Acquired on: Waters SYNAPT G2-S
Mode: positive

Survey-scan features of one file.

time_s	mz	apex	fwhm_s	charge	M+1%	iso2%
378	141.935	1.5e2	7	-	-	-
380	393.205	2.0e2	14	-	-	-
380	149.023	1.6e2	16	-	-	-
380	392.812	1.6e2	7	-	-	-
380	222.955	1.2e2	7	-	-	-
380	207.985	1.2e2	6	-	-	-
381	258.885	2.6e2	10	-	-	-
381	140.068	1.6e2	14	-	-	-
381	101.965	1.6e2	9	-	-	-
381	245.132	1.4e2	5	-	-	-
382	247.891	2.4e2	5	-	-	-
383	236.936	2.8e2	6	-	-	-
383	262.857	2.6e2	21	-	-	-
383	241.886	2.3e2	9	-	-	-
383	229.105	1.8e2	5	-	-	-
383	344.580	1.3e2	6	-	-	-
384	156.041	3.0e2	16	-	-	-
384	185.892	1.8e2	7	-	-	-
384	409.185	1.4e2	10	-	-	-
384	150.914	1.2e2	10	-	-	-
385	219.055	2.7e2	9	-	-	-
385	348.066	1.6e2	14	-	-	-
385	214.112	1.5e2	10	-	-	-
386	130.008	1.6e2	21	-	-	-
386	127.956	1.1e2	10	-	-	-
387	158.097	3.7e2	20	-	-	-
387	170.096	2.1e2	7	-	-	-
387	158.961	1.7e2	32	-	-	-
387	109.969	1.6e2	26	-	-	-
387	187.126	1.5e2	6	-	-	-
387	96.972	1.1e2	7	-	-	-
387	145.955	9.7e1	11	-	-	-
388	245.136	2.6e2	9	-	-	-
388	140.960	1.4e2	12	-	-	-
389	371.226	4.6e2	7	-	-	-
389	98.971	1.5e2	7	-	-	-
390	241.882	3.1e2	8	-	-	-
390	172.976	2.6e2	20	-	-	-
390	145.034	2.1e2	17	-	-	-
390	95.973	1.8e2	24	-	-	-
392	231.097	4.1e2	4	-	-	-
392	214.916	3.4e2	11	-	-	-
392	307.857	2.0e2	14	-	-	-
392	101.965	1.5e2	8	-	-	-
392	182.188	1.4e2	6	-	-	-
392	133.086	1.3e2	14	-	-	-
392	245.890	1.3e2	10	-	-	-
393	114.966	3.3e2	6	-	-	-
393	191.943	3.2e2	7	-	-	-
393	127.979	2.7e2	28	-	-	-
394	415.250	2.6e2	17	-	-	-
394	70.942	1.0e2	13	-	-	-
394	209.980	1.0e2	8	-	-	-
395	167.917	3.5e2	4	-	-	-
395	258.883	2.2e2	10	-	-	-
395	301.075	1.7e2	15	-	-	-
395	144.981	1.2e2	14	-	-	-
396	309.935	2.4e2	10	-	-	-
396	156.962	9.9e1	10	-	-	-
396	261.908	8.7e1	6	-	-	-
397	371.034	2.6e2	28	-	-	-
397	217.129	1.7e2	17	-	-	-
397	92.966	1.2e2	12	-	-	-
398	117.936	2.9e2	10	-	-	-
398	443.034	1.7e2	10	-	-	-
398	290.857	1.7e2	16	-	-	-
400	157.083	3.6e2	10	-	-	-
400	208.943	2.7e2	16	-	-	-
400	115.006	1.2e2	5	-	-	-
400	236.938	2.5e2	14	-	-	-
400	101.940	2.4e2	22	-	-	-
400	218.926	1.9e2	10	-	-	-
401	209.927	4.1e2	15	-	-	-
401	136.931	2.7e2	13	-	-	-
401	183.114	2.5e2	10	-	-	-
401	222.958	2.0e2	16	-	-	-
401	219.897	1.8e2	8	-	-	-
401	134.942	1.1e2	8	-	-	-
402	432.278	4.0e2	9	-	-	-
402	688.148	1.2e2	12	-	-	-
402	145.035	1.2e2	8	-	-	-
404	114.971	2.9e2	26	-	-	-
405	184.884	3.7e2	23	-	-	-
405	125.985	1.9e2	36	-	-	-
405	199.094	1.8e2	6	-	-	-
405	114.091	1.6e2	9	-	-	-
406	191.941	3.7e2	13	-	-	-
408	481.260	3.4e2	9	-	-	-
408	639.955	2.8e2	5	-	-	-
408	135.991	2.1e2	25	-	-	-
409	213.888	2.1e2	31	-	-	-
409	115.963	2.0e2	10	-	-	-
409	411.016	1.8e2	4	-	-	-
409	229.140	1.5e2	17	-	-	-
410	247.892	1.9e2	6	-	-	-
410	161.096	1.1e2	6	-	-	-
411	640.555	3.0e2	7	-	-	-
411	199.092	2.4e2	6	-	-	-
411	428.036	2.2e2	5	-	-	-
411	301.077	1.8e2	5	-	-	-
411	140.994	1.5e2	16	-	-	-
412	476.303	4.6e2	10	-	-	-
412	640.155	3.9e2	7	-	-	-
412	413.264	2.9e2	2	-	-	-
412	149.022	2.0e2	13	-	-	-
412	218.867	2.0e2	3	-	-	-
412	183.111	1.8e2	41	-	-	-
412	246.861	1.6e2	15	-	-	-
412	236.939	2.7e2	11	-	-	-
412	262.856	1.8e2	3	-	-	-
413	261.131	1.6e2	6	-	-	-
413	181.933	3.0e2	11	-	-	-
414	194.117	3.8e2	12	-	-	-
414	199.094	3.7e2	2	-	-	-
414	218.928	3.1e2	9	-	-	-
414	348.068	2.0e2	6	-	-	-
414	156.041	2.0e2	4	-	-	-
415	245.136	2.0e2	5	-	-	-
415	103.955	1.7e2	6	-	-	-
415	190.930	4.6e2	5	-	-	-
415	443.033	2.1e2	5	-	-	-
417	520.329	4.7e2	13	-	-	-
417	116.975	3.5e2	8	-	-	-
417	525.285	2.1e2	6	-	-	-
418	259.150	3.5e2	13	-	-	-
418	99.969	3.7e2	5	-	-	-
418	111.968	2.3e2	11	-	-	-
421	241.882	2.9e2	18	-	-	-
422	136.061	4.3e2	19	-	-	-
423	173.079	3.6e2	18	-	-	-
680	523.257	4.4e2	7	-	-	-
682	149.023	4.2e2	16	-	-	-
682	701.545	3.8e2	10	-	-	-
691	143.959	4.5e2	48	-	-	-
691	126.960	4.0e2	55	-	-	-
694	458.291	3.0e2	27	-	-	-
694	102.954	2.7e2	34	-	-	-
697	171.149	4.3e2	61	-	-	-
697	521.324	4.3e2	33	-	-	-
698	841.290	4.5e2	11	-	-	-
698	479.267	4.1e2	25	-	-	-
698	495.227	4.1e2	18	-	-	-
698	215.888	3.9e2	38	-	-	-
698	313.271	3.7e2	25	-	-	-
699	209.153	4.4e2	23	-	-	-
699	182.961	2.9e2	40	-	-	-
701	603.319	3.0e2	41	-	-	-
701	566.312	2.3e2	18	-	-	-
704	541.263	3.9e2	14	-	-	-
706	658.485	4.0e2	22	-	-	-
708	219.173	4.0e2	46	-	-	-
708	565.349	3.0e2	15	-	-	-
710	561.227	4.4e2	32	-	-	-
710	584.303	4.0e2	27	-	-	-
710	78.999	3.2e2	32	-	-	-
710	253.216	2.9e2	17	-	-	-
712	936.559	3.9e2	25	-	-	-
712	241.214	3.6e2	28	-	-	-
712	415.067	3.6e2	23	-	-	-
714	326.214	4.3e2	62	-	-	-
714	137.964	2.9e2	15	-	-	-
717	95.086	3.2e2	32	-	-	-
717	117.959	2.9e2	11	-	-	-
717	219.988	2.4e2	16	-	-	-
719	199.072	4.5e2	24	-	-	-
719	479.275	3.4e2	13	-	-	-
719	849.505	3.3e2	11	-	-	-
719	979.387	3.1e2	15	-	-	-
721	818.355	4.6e2	13	-	-	-
721	269.207	3.5e2	17	-	-	-
721	383.278	3.3e2	19	-	-	-
721	427.303	3.0e2	19	-	-	-
721	658.490	2.8e2	14	-	-	-
723	405.259	4.1e2	22	-	-	-
723	329.207	3.5e2	11	-	-	-
723	113.060	3.0e2	14	-	-	-
725	943.695	3.9e2	11	-	-	-
725	813.557	2.8e2	13	-	-	-
725	223.204	2.7e2	18	-	-	-
727	603.534	3.9e2	15	-	-	-
727	620.535	3.1e2	15	-	-	-
727	605.431	2.6e2	30	-	-	-
727	552.506	1.9e2	11	-	-	-
730	719.542	4.6e2	25	-	-	-
730	620.526	3.4e2	19	-	-	-
730	295.199	3.3e2	18	-	-	-
730	209.153	2.7e2	14	-	-	-
732	274.187	4.0e2	19	-	-	-
732	799.615	3.4e2	12	-	-	-
732	109.101	3.4e2	49	-	-	-
732	541.267	3.0e2	10	-	-	-
732	427.277	2.3e2	9	-	-	-
734	790.546	4.1e2	16	-	-	-
734	785.559	3.7e2	27	-	-	-
734	183.112	2.6e2	15	-	-	-
734	730.500	2.5e2	7	-	-	-
735	317.113	4.7e2	19	-	-	-
735	742.509	4.4e2	47	-	-	-
735	252.159	4.1e2	17	-	-	-
735	181.120	4.0e2	17	-	-	-
735	550.485	3.8e2	31	-	-	-
735	237.220	3.6e2	50	-	-	-
735	152.117	3.2e2	18	-	-	-
736	283.223	4.7e2	29	-	-	-
736	583.318	3.7e2	36	-	-	-
736	135.116	3.7e2	40	-	-	-
736	720.574	3.6e2	10	-	-	-
736	149.081	3.3e2	21	-	-	-
736	937.661	3.2e2	17	-	-	-
736	217.105	2.9e2	38	-	-	-
736	273.166	2.9e2	46	-	-	-
736	365.203	2.6e2	16	-	-	-
736	782.642	2.4e2	15	-	-	-
737	255.231	4.4e2	20	-	-	-
737	810.548	4.0e2	19	-	-	-
737	771.547	4.0e2	19	-	-	-
737	661.556	3.1e2	15	-	-	-
737	871.602	2.8e2	17	-	-	-
738	899.685	3.9e2	11	-	-	-
738	789.555	3.7e2	12	-	-	-
738	218.153	3.2e2	28	-	-	-
738	181.124	3.1e2	7	-	-	-
738	133.086	2.0e2	19	-	-	-
740	634.447	4.7e2	25	-	-	-
740	209.189	3.8e2	51	-	-	-
740	733.541	3.3e2	9	-	-	-
740	667.524	3.2e2	10	-	-	-
740	675.570	3.1e2	8	-	-	-
740	465.355	2.8e2	30	-	-	-
740	341.193	2.4e2	14	-	-	-
742	623.313	3.9e2	11	-	-	-
742	553.394	2.8e2	12	-	-	-
744	503.371	3.9e2	14	-	-	-
744	705.571	3.8e2	16	-	-	-
744	791.549	3.0e2	21	-	-	-
744	265.250	2.9e2	18	-	-	-
744	481.347	2.3e2	10	-	-	-
745	743.511	4.4e2	23	-	-	-
745	291.230	3.6e2	18	-	-	-
745	788.607	3.6e2	16	-	-	-
745	442.297	2.6e2	6	-	-	-
745	495.226	2.4e2	14	-	-	-
746	591.347	4.6e2	15	-	-	-
746	854.588	3.8e2	13	-	-	-
746	509.367	3.5e2	17	-	-	-
746	531.347	3.0e2	19	-	-	-
746	705.497	2.7e2	7	-	-	-
748	644.547	4.1e2	19	-	-	-
748	735.533	3.0e2	25	-	-	-
748	721.514	2.7e2	18	-	-	-
749	502.372	4.7e2	32	-	-	-
749	925.682	4.5e2	30	-	-	-
749	571.425	3.8e2	20	-	-	-
749	468.372	3.7e2	21	-	-	-
749	721.540	3.7e2	20	-	-	-
749	732.513	3.3e2	19	-	-	-
751	331.223	4.7e2	25	-	-	-
751	590.423	4.6e2	34	-	-	-
751	664.520	4.4e2	26	-	-	-
751	273.220	4.1e2	23	-	-	-
755	678.475	4.6e2	31	-	-	-
755	632.471	3.4e2	23	-	-	-
755	477.355	3.2e2	32	-	-	-
755	338.339	3.1e2	24	-	-	-
755	651.534	2.6e2	16	-	-	-
756	759.565	3.4e2	27	-	-	-
756	439.375	3.3e2	12	-	-	-
756	531.403	2.6e2	21	-	-	-
758	427.280	3.8e2	18	-	-	-
758	843.618	3.5e2	24	-	-	-
758	397.292	3.2e2	17	-	-	-
758	227.126	2.8e2	21	-	-	-
760	742.499	4.6e2	32	-	-	-
760	441.319	4.2e2	28	-	-	-
760	953.650	4.1e2	18	-	-	-
760	743.530	3.4e2	11	-	-	-
760	736.599	3.4e2	15	-	-	-
760	748.602	3.1e2	13	-	-	-
762	606.467	4.0e2	34	-	-	-
762	805.584	4.0e2	13	-	-	-
762	255.210	3.7e2	26	-	-	-
762	787.543	3.6e2	21	-	-	-
762	761.530	3.1e2	16	-	-	-
764	944.699	4.4e2	34	-	-	-
764	982.663	4.0e2	23	-	-	-
768	78.999	4.6e2	32	-	-	-
768	744.519	4.5e2	33	-	-	-
768	773.519	4.3e2	21	-	-	-
768	851.572	3.8e2	24	-	-	-
768	273.165	3.7e2	26	-	-	-
768	783.651	2.8e2	11	-	-	-
770	715.541	4.5e2	24	-	-	-
770	985.707	4.1e2	23	-	-	-
770	747.603	3.7e2	27	-	-	-
770	723.547	2.6e2	19	-	-	-
772	885.708	4.4e2	51	-	-	-
772	787.572	3.8e2	18	-	-	-
772	385.292	3.0e2	16	-	-	-
772	888.637	2.8e2	15	-	-	-
772	442.298	2.5e2	17	-	-	-
774	943.663	3.9e2	17	-	-	-
774	968.687	3.4e2	27	-	-	-
776	783.551	4.5e2	25	-	-	-
776	126.960	4.5e2	46	-	-	-
776	936.736	4.1e2	16	-	-	-
776	797.579	4.0e2	33	-	-	-
776	803.539	4.0e2	25	-	-	-
776	675.578	3.7e2	33	-	-	-
776	70.065	3.3e2	21	-	-	-
776	484.252	3.3e2	27	-	-	-
778	971.665	4.6e2	13	-	-	-
778	884.702	3.7e2	18	-	-	-
781	128.118	4.7e2	20	-	-	-
781	145.955	4.1e2	13	-	-	-
781	610.179	3.6e2	11	-	-	-
781	927.680	3.3e2	23	-	-	-
781	872.607	3.0e2	21	-	-	-
783	969.697	4.6e2	16	-	-	-
783	195.123	4.6e2	23	-	-	-
783	855.666	4.0e2	16	-	-	-
783	761.544	3.8e2	13	-	-	-
783	137.107	3.5e2	16	-	-	-
783	109.101	3.2e2	13	-	-	-
785	748.610	4.6e2	23	-	-	-
785	759.575	4.2e2	32	-	-	-
785	951.702	4.0e2	10	-	-	-
785	867.702	3.5e2	23	-	-	-
787	113.107	4.6e2	24	-	-	-
787	509.380	4.6e2	25	-	-	-
787	788.558	4.3e2	29	-	-	-
787	813.611	4.2e2	19	-	-	-
787	777.555	4.2e2	18	-	-	-
787	871.662	3.4e2	20	-	-	-
789	949.685	4.5e2	16	-	-	-
789	843.627	4.2e2	33	-	-	-
789	681.574	4.2e2	16	-	-	-
789	507.364	3.8e2	25	-	-	-
791	632.468	4.4e2	18	-	-	-
791	930.644	4.2e2	13	-	-	-
791	971.729	4.1e2	20	-	-	-
791	840.289	3.9e2	13	-	-	-
791	760.575	3.8e2	13	-	-	-
791	165.076	3.5e2	9	-	-	-
795	536.160	4.7e2	25	-	-	-
795	783.558	4.4e2	21	-	-	-
795	614.621	4.0e2	19	-	-	-
797	179.092	4.5e2	40	-	-	-
797	841.646	4.3e2	18	-	-	-
797	961.682	3.6e2	20	-	-	-
799	788.579	4.5e2	13	-	-	-
799	312.258	4.3e2	11	-	-	-
799	811.550	3.8e2	18	-	-	-
799	818.354	3.6e2	25	-	-	-
799	125.071	3.2e2	40	-	-	-
801	947.679	3.8e2	22	-	-	-
803	984.707	3.9e2	14	-	-	-
806	85.076	4.4e2	43	-	-	-
808	869.585	4.5e2	29	-	-	-
808	531.400	3.9e2	25	-	-	-
808	923.663	3.4e2	14	-	-	-
812	765.639	4.7e2	8	-	-	-
812	918.730	4.5e2	29	-	-	-
812	152.081	4.3e2	37	-	-	-
812	152.102	4.2e2	10	-	-	-
812	717.548	4.0e2	24	-	-	-
812	774.556	3.9e2	25	-	-	-
814	914.643	4.6e2	25	-	-	-
814	128.118	4.1e2	23	-	-	-
816	174.089	4.5e2	14	-	-	-
816	643.532	4.5e2	31	-	-	-
816	439.376	4.1e2	20	-	-	-
820	914.662	4.6e2	23	-	-	-
820	958.718	4.1e2	23	-	-	-
820	1007.687	3.8e2	23	-	-	-
822	121.076	4.7e2	18	-	-	-
822	468.373	4.3e2	22	-	-	-
824	737.605	4.7e2	16	-	-	-
824	179.092	4.6e2	20	-	-	-
824	203.128	4.0e2	14	-	-	-
824	869.637	3.8e2	16	-	-	-
824	743.546	3.3e2	24	-	-	-
826	873.671	4.6e2	21	-	-	-
828	734.591	3.9e2	23	-	-	-
828	733.589	3.8e2	16	-	-	-
830	1009.711	4.6e2	16	-	-	-
830	911.728	4.5e2	18	-	-	-
830	777.557	4.3e2	33	-	-	-
830	245.149	4.2e2	14	-	-	-
830	166.133	4.1e2	34	-	-	-
833	734.530	4.7e2	29	-	-	-
833	766.646	4.7e2	54	-	-	-
833	264.267	4.5e2	43	-	-	-
833	229.120	4.3e2	18	-	-	-
835	332.330	4.7e2	22	-	-	-
835	70.065	4.1e2	52	-	-	-
835	846.642	4.0e2	31	-	-	-
837	698.588	4.4e2	23	-	-	-
837	987.660	3.5e2	11	-	-	-
843	903.718	3.7e2	21	-	-	-
843	768.579	3.7e2	18	-	-	-
847	857.678	4.4e2	27	-	-	-
853	747.508	4.7e2	17	-	-	-
855	783.647	3.8e2	23	-	-	-
855	752.637	3.7e2	19	-	-	-
